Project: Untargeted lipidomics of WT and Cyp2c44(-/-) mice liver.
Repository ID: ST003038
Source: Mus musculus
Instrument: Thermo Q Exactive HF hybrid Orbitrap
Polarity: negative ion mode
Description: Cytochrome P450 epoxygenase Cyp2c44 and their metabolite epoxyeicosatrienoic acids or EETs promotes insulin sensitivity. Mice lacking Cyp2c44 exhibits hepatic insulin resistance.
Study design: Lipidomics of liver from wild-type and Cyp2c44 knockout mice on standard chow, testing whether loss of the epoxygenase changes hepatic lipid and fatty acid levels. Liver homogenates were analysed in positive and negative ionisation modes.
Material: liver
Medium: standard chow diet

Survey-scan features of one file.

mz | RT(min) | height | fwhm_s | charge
485.312 | 6.12 | 4.1e5 | 7 | -
343.141 | 6.12 | 4.0e5 | 7 | -
609.438 | 6.12 | 3.9e5 | 7 | -
950.488 | 6.12 | 3.9e5 | 11 | 1
470.393 | 6.12 | 3.9e5 | 7 | -
525.381 | 6.12 | 3.9e5 | 7 | -
475.219 | 6.12 | 3.8e5 | 5 | -
259.082 | 6.12 | 3.8e5 | 8 | -
535.401 | 6.12 | 3.7e5 | 5 | -
453.286 | 6.12 | 3.7e5 | 7 | -
243.087 | 6.12 | 3.7e5 | 10 | -
643.477 | 6.12 | 3.7e5 | 5 | -
695.510 | 6.12 | 3.7e5 | 9 | -
309.175 | 6.12 | 3.7e5 | 9 | -
660.388 | 6.12 | 3.7e5 | 6 | -
850.490 | 6.12 | 3.6e5 | 9 | -
315.110 | 6.12 | 3.6e5 | 7 | -
697.490 | 6.12 | 3.6e5 | 8 | -
299.114 | 6.12 | 3.6e5 | 13 | -
849.493 | 6.12 | 3.5e5 | 10 | -
816.468 | 6.12 | 3.5e5 | 7 | -
389.183 | 6.12 | 3.5e5 | 8 | -
431.193 | 6.12 | 3.5e5 | 7 | -
737.521 | 6.12 | 3.5e5 | 8 | -
347.136 | 6.12 | 3.5e5 | 7 | -
595.423 | 6.12 | 3.4e5 | 7 | -
585.437 | 6.12 | 3.4e5 | 7 | -
359.135 | 6.12 | 3.4e5 | 7 | -
513.380 | 6.12 | 3.4e5 | 5 | -
539.468 | 6.12 | 3.3e5 | 7 | -
860.491 | 6.12 | 3.3e5 | 10 | -
289.093 | 6.12 | 3.3e5 | 7 | -
361.152 | 6.12 | 3.2e5 | 9 | -
563.432 | 6.12 | 3.2e5 | 8 | -
918.497 | 6.12 | 3.2e5 | 10 | -
667.407 | 6.12 | 3.2e5 | 7 | -
301.094 | 6.12 | 3.2e5 | 7 | -
329.125 | 6.12 | 3.2e5 | 8 | -
447.188 | 6.12 | 3.1e5 | 7 | -
669.494 | 6.12 | 3.1e5 | 8 | -
527.396 | 6.12 | 3.0e5 | 8 | -
445.245 | 6.12 | 3.0e5 | 7 | -
375.203 | 6.12 | 3.0e5 | 5 | -
347.172 | 6.12 | 3.0e5 | 8 | -
489.234 | 6.12 | 2.9e5 | 5 | -
732.409 | 6.12 | 2.9e5 | 7 | -
431.229 | 6.12 | 2.9e5 | 8 | -
391.161 | 6.12 | 2.9e5 | 7 | -
313.167 | 6.12 | 2.9e5 | 10 | -
459.224 | 6.12 | 2.9e5 | 8 | -
641.464 | 6.12 | 2.8e5 | 10 | -
641.498 | 6.12 | 2.8e5 | 9 | -
555.390 | 6.12 | 2.8e5 | 7 | -
299.187 | 6.12 | 2.8e5 | 9 | -
341.125 | 6.12 | 2.7e5 | 9 | -
317.161 | 6.12 | 2.7e5 | 10 | -
415.198 | 6.12 | 2.7e5 | 9 | -
457.318 | 6.12 | 2.7e5 | 8 | -
900.486 | 6.12 | 2.6e5 | 8 | -
768.446 | 6.12 | 2.6e5 | 7 | -
723.542 | 6.12 | 2.6e5 | 9 | -
818.484 | 6.12 | 2.6e5 | 20 | -
405.177 | 6.12 | 2.6e5 | 10 | -
391.198 | 6.12 | 2.6e5 | 8 | -
451.343 | 6.12 | 2.6e5 | 8 | -
417.178 | 6.12 | 2.5e5 | 8 | -
433.209 | 6.12 | 2.5e5 | 8 | -
902.503 | 6.12 | 2.5e5 | 11 | -
447.224 | 6.12 | 2.5e5 | 8 | -
569.405 | 6.12 | 2.5e5 | 7 | -
755.531 | 6.12 | 2.5e5 | 5 | -
551.396 | 6.12 | 2.5e5 | 5 | -
637.504 | 6.12 | 2.5e5 | 7 | -
613.432 | 6.12 | 2.5e5 | 8 | -
399.312 | 6.12 | 2.5e5 | 8 | -
203.056 | 6.12 | 2.5e5 | 10 | -
709.490 | 6.12 | 2.5e5 | 7 | -
713.520 | 6.12 | 2.4e5 | 8 | -
446.132 | 6.12 | 2.3e5 | 4 | -
866.482 | 6.12 | 2.3e5 | 8 | -
473.240 | 6.12 | 2.3e5 | 8 | -
461.203 | 6.12 | 2.3e5 | 7 | -
229.072 | 6.12 | 2.3e5 | 10 | -
613.468 | 6.12 | 2.3e5 | 10 | -
333.156 | 6.12 | 2.2e5 | 8 | -
635.453 | 6.12 | 2.2e5 | 7 | -
245.067 | 6.12 | 2.2e5 | 8 | -
784.441 | 6.12 | 2.2e5 | 9 | -
489.271 | 6.12 | 2.2e5 | 8 | -
399.166 | 6.12 | 2.2e5 | 8 | -
499.401 | 6.12 | 2.2e5 | 8 | -
507.370 | 6.12 | 2.1e5 | 7 | -
287.151 | 6.12 | 2.1e5 | 11 | -
241.072 | 6.12 | 2.1e5 | 9 | -
725.521 | 6.12 | 2.1e5 | 9 | -
467.338 | 6.12 | 2.1e5 | 7 | -
653.427 | 6.12 | 2.1e5 | 18 | -
419.229 | 6.12 | 2.1e5 | 7 | -
642.466 | 6.12 | 2.0e5 | 9 | -
339.233 | 6.14 | 1.1e6 | 7 | -
366.302 | 6.14 | 8.7e5 | 3 | -
650.368 | 6.14 | 8.2e5 | 5 | -
609.473 | 6.14 | 7.5e5 | 7 | 1
255.233 | 6.14 | 7.3e5 | 5 | -
481.426 | 6.14 | 6.3e5 | 9 | -
852.505 | 6.14 | 6.1e5 | 9 | -
479.411 | 6.14 | 5.9e5 | 9 | -
625.468 | 6.14 | 5.6e5 | 8 | 1
465.359 | 6.14 | 4.8e5 | 7 | -
425.364 | 6.14 | 4.7e5 | 16 | -
840.467 | 6.14 | 4.6e5 | 9 | 1
329.161 | 6.14 | 4.5e5 | 9 | -
214.969 | 6.14 | 4.2e5 | 10 | -
665.500 | 6.14 | 4.2e5 | 8 | -
367.286 | 6.14 | 4.0e5 | 5 | -
688.383 | 6.14 | 3.9e5 | 7 | -
303.109 | 6.14 | 3.6e5 | 9 | -
915.546 | 6.14 | 3.6e5 | 31 | 1
461.240 | 6.14 | 3.5e5 | 7 | -
599.452 | 6.14 | 3.5e5 | 7 | -
724.406 | 6.14 | 3.4e5 | 8 | -
667.479 | 6.14 | 3.3e5 | 7 | -
419.193 | 6.14 | 3.3e5 | 8 | -
521.421 | 6.14 | 3.2e5 | 7 | -
639.448 | 6.14 | 2.9e5 | 9 | -
477.234 | 6.14 | 2.8e5 | 8 | -
455.338 | 6.14 | 2.7e5 | 8 | -
706.394 | 6.14 | 2.6e5 | 9 | -
313.131 | 6.14 | 2.6e5 | 10 | -
435.348 | 6.14 | 2.6e5 | 8 | -
261.098 | 6.14 | 2.6e5 | 9 | -
472.156 | 6.14 | 2.5e5 | 5 | -
695.474 | 6.14 | 2.4e5 | 9 | -
445.208 | 6.14 | 2.3e5 | 8 | -
247.083 | 6.14 | 2.3e5 | 11 | -
345.119 | 6.14 | 2.3e5 | 7 | -
355.286 | 6.14 | 2.3e5 | 23 | -
584.461 | 6.14 | 2.2e5 | 9 | -
693.495 | 6.14 | 2.2e5 | 10 | -
333.120 | 6.14 | 2.2e5 | 9 | -
571.458 | 6.14 | 2.2e5 | 10 | -
413.328 | 6.14 | 2.2e5 | 10 | -
269.103 | 6.14 | 2.2e5 | 9 | -
739.537 | 6.14 | 2.2e5 | 9 | -
699.505 | 6.14 | 2.0e5 | 9 | -
311.151 | 6.14 | 2.0e5 | 9 | -
255.124 | 6.14 | 1.6e5 | 35 | -
399.276 | 6.16 | 9.7e5 | 7 | -
325.240 | 6.16 | 2.1e5 | 10 | -
622.373 | 6.18 | 7.0e5 | 5 | -
888.526 | 6.18 | 4.0e5 | 14 | 1
654.378 | 6.18 | 2.5e5 | 5 | -
644.358 | 6.18 | 2.2e5 | 6 | -
896.533 | 6.18 | 2.0e5 | 14 | -
746.426 | 6.18 | 1.8e5 | 10 | -
858.517 | 6.18 | 1.6e5 | 24 | -
624.352 | 6.18 | 1.5e5 | 8 | -
449.364 | 6.20 | 1.0e6 | 6 | 1
732.446 | 6.20 | 6.4e5 | 4 | -
965.525 | 6.20 | 3.7e5 | 8 | 1
946.533 | 6.20 | 1.3e5 | 5 | -
241.145 | 6.20 | 1.1e5 | 7 | -
982.524 | 6.20 | 1.1e5 | 6 | -
362.155 | 6.22 | 9.5e5 | 5 | -
357.266 | 6.22 | 4.6e5 | 5 | -
742.432 | 6.22 | 3.9e5 | 5 | -
437.268 | 6.22 | 3.7e5 | 6 | -
275.086 | 6.22 | 3.3e5 | 5 | -
714.400 | 6.22 | 1.5e5 | 6 | -
763.405 | 6.24 | 9.3e5 | 8 | -
890.542 | 6.24 | 8.6e5 | 8 | 1
760.441 | 6.24 | 3.1e5 | 7 | -
352.286 | 6.24 | 2.3e5 | 5 | -
900.564 | 6.24 | 1.3e5 | 5 | -
852.560 | 6.26 | 4.6e5 | 7 | 1
670.395 | 6.26 | 4.3e5 | 6 | -
728.414 | 6.26 | 2.3e5 | 10 | -
620.357 | 6.26 | 1.4e5 | 5 | -
748.441 | 6.26 | 1.1e5 | 5 | -
958.569 | 6.26 | 1.1e5 | 5 | -
740.438 | 6.28 | 7.3e5 | 5 | -
580.324 | 6.28 | 6.6e5 | 5 | -
1003.674 | 6.28 | 6.1e5 | 4 | -
383.355 | 6.28 | 5.2e5 | 14 | -
754.453 | 6.28 | 4.9e5 | 5 | -
558.334 | 6.30 | 1.2e6 | 5 | -
568.111 | 6.30 | 1.1e6 | 5 | -
594.341 | 6.30 | 6.8e5 | 5 | 1
560.330 | 6.30 | 4.0e5 | 4 | -
840.504 | 6.30 | 1.3e5 | 5 | -
569.406 | 6.31 | 3.9e5 | 5 | -
239.093 | 6.31 | 1.8e5 | 20 | -
253.217 | 6.33 | 8.1e5 | 8 | -
576.330 | 6.33 | 5.7e5 | 4 | -
453.286 | 6.33 | 4.8e5 | 6 | -
644.391 | 6.33 | 4.5e5 | 4 | -
469.353 | 6.33 | 3.8e5 | 7 | -
879.483 | 6.33 | 2.8e5 | 4 | 1
676.382 | 6.33 | 2.0e5 | 18 | -
299.224 | 6.33 | 1.8e5 | 8 | -
